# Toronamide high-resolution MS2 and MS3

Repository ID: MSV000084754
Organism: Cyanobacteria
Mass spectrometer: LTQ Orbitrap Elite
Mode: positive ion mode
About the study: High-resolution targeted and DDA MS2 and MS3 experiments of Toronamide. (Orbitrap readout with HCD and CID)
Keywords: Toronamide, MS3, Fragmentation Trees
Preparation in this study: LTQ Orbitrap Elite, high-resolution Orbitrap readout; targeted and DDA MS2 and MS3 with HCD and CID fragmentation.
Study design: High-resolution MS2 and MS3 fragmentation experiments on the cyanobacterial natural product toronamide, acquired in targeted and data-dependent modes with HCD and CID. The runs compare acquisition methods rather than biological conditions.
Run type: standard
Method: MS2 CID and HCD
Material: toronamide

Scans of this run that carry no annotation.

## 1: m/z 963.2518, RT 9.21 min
341.0558;10
355.0566;9
370.0890;12
487.9802;12
519.0461;11
520.1375;17
578.1685;9
593.9570;9
595.7113;9
741.0800;12
742.0357;25
798.2053;10
799.0842;10
800.0779;11
807.0038;9
814.4423;14
815.2585;12
816.1334;46
850.9625;11
874.1936;14
881.2177;8
882.0729;8
897.1055;13
898.9473;19
920.6036;24
921.7037;8
922.7466;8
923.6583;10
926.5814;10
929.0403;8
932.0233;28
936.4020;8
946.1252;28
946.8765;10
948.0873;100
948.9019;23

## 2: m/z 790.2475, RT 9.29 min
251.3176;3
252.9348;4
266.9990;11
268.9788;8
281.0504;17
285.0096;6
291.9886;4
299.0615;74
324.9862;6
341.0175;13
355.0700;38
359.0283;32
366.1907;4
370.7404;4
371.1012;22
406.8892;4
415.0360;10
429.0886;62
445.1199;25
503.1075;100
514.2933;4
519.1376;7
628.1387;4
641.8565;4
642.8466;5
741.1956;20
750.6248;4
752.4858;4
754.1292;4
755.2110;37
773.8578;43
774.8546;51

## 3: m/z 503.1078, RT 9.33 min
73.0466;6
81.0698;2
91.0571;42
95.0852;4
109.1010;3
114.0729;2
149.0448;37
167.0554;81
221.0840;6
225.0429;3
239.0948;16
256.2633;3
264.2683;19
265.2721;5
281.0504;11
283.0301;6
299.0616;100
324.9864;2
326.9644;3
344.9761;52
359.0287;12
415.0371;2

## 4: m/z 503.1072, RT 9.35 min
131.1247;2
131.1321;2
183.2376;2
186.1468;2
199.0787;2
210.0401;2
239.0953;8
259.7906;2
264.2683;4
279.9610;2
281.0509;18
283.0301;4
299.0617;100
310.0281;2
328.1507;2
341.0169;3
359.0278;14
388.2145;2
408.4831;2
415.0365;46
415.0764;2
455.7159;2
487.8790;5

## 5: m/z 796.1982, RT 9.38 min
282.0355;9
283.1015;23
284.0984;19
285.0848;32
286.0719;9
343.0302;9
344.0456;11
345.0440;10
357.0343;12
358.0395;18
359.0580;13
360.1550;13
373.0793;12
431.1551;13
432.1340;16
433.0536;23
434.0755;25
435.0889;10
436.1519;10
449.1132;8
491.0739;16
492.0623;19
501.2709;13
506.0340;28
507.0488;37
508.0468;57
509.0953;26
510.0070;10
575.0730;16
714.0129;18
730.1084;100
747.9156;37
761.9589;62
765.1589;10
779.1565;29
780.9885;18

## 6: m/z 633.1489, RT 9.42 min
207.0563;2
223.0850;3
268.9896;6
271.2196;2
318.2236;4
319.3206;5
320.3899;5
334.2791;4
335.2371;4
336.2603;7
356.1483;3
357.1628;6
358.0911;4
359.0596;2
374.0013;10
375.2555;3
376.1140;4
393.0296;3
411.0381;52
448.0329;3
448.8828;2
467.0459;28
473.3739;3
474.7340;4
485.0580;3
505.4523;3
541.0997;27
559.1857;16
598.2610;4
615.1038;100
616.0009;4
617.1456;70

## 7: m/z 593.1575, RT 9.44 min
221.0938;2
251.0269;3
266.9298;17
281.1547;7
355.0546;100
369.1292;3
371.1259;11
415.0461;2
481.2665;4
489.0804;5
574.6758;4
575.5713;3
577.0969;15

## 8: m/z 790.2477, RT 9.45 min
237.0797;3
266.9996;10
268.9783;9
269.8713;2
281.0508;19
283.0302;9
285.0101;8
299.0618;70
324.9857;9
341.0179;7
342.9975;4
344.9763;5
355.0699;39
359.0285;34
371.1014;24
374.8642;2
415.0357;13
429.0888;59
445.1198;29
503.1076;100
519.1395;10
741.1947;18
755.2106;27
773.8588;7
774.8540;8

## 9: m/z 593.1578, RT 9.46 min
221.0874;6
250.8847;3
267.0353;11
281.1241;6
355.0154;100
371.0917;8
401.0066;8
443.0309;5
445.0783;2
481.2605;14
489.0464;6
503.1807;8
504.9118;3
533.5047;3
575.2953;7
577.0464;28

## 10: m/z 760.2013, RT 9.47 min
73.0466;5
91.0571;48
114.0732;2
149.0447;4
167.0553;9
223.0636;33
225.0429;49
227.0221;11
268.9781;16
281.0508;11
283.0305;5
285.0096;47
286.9891;3
299.0616;100
303.0201;16
341.0162;3
344.9760;2
355.0696;32
359.0283;25
373.0807;3

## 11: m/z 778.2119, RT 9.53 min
238.7965;5
244.0517;5
256.7213;5
268.9796;22
285.0092;20
289.9734;6
299.0619;26
337.1546;5
355.0697;100
357.0679;7
359.0296;18
371.1012;76
388.9751;5
394.1391;5
428.7051;9
429.0880;42
445.1202;15
460.2046;5
503.8930;5
512.0234;6
577.5555;6
765.6454;5

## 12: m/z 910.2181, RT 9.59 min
73.0465;19
91.0571;66
114.0732;3
149.0448;44
158.8472;3
167.0554;100
221.0836;10
223.0636;19
225.0428;51
227.0219;10
239.0949;31
251.9621;2
266.9988;4
268.9780;15
281.0510;11
283.0300;11
285.0095;44
286.9892;4
299.0616;96
303.0197;20
324.9867;6
341.0187;7
342.9979;5
344.9760;39
355.0695;31
359.0281;58
362.3480;2
373.0808;4
400.9825;10
402.9642;4
415.0373;6
418.9949;76
460.9513;17
475.0031;8
478.9609;11
493.0156;4
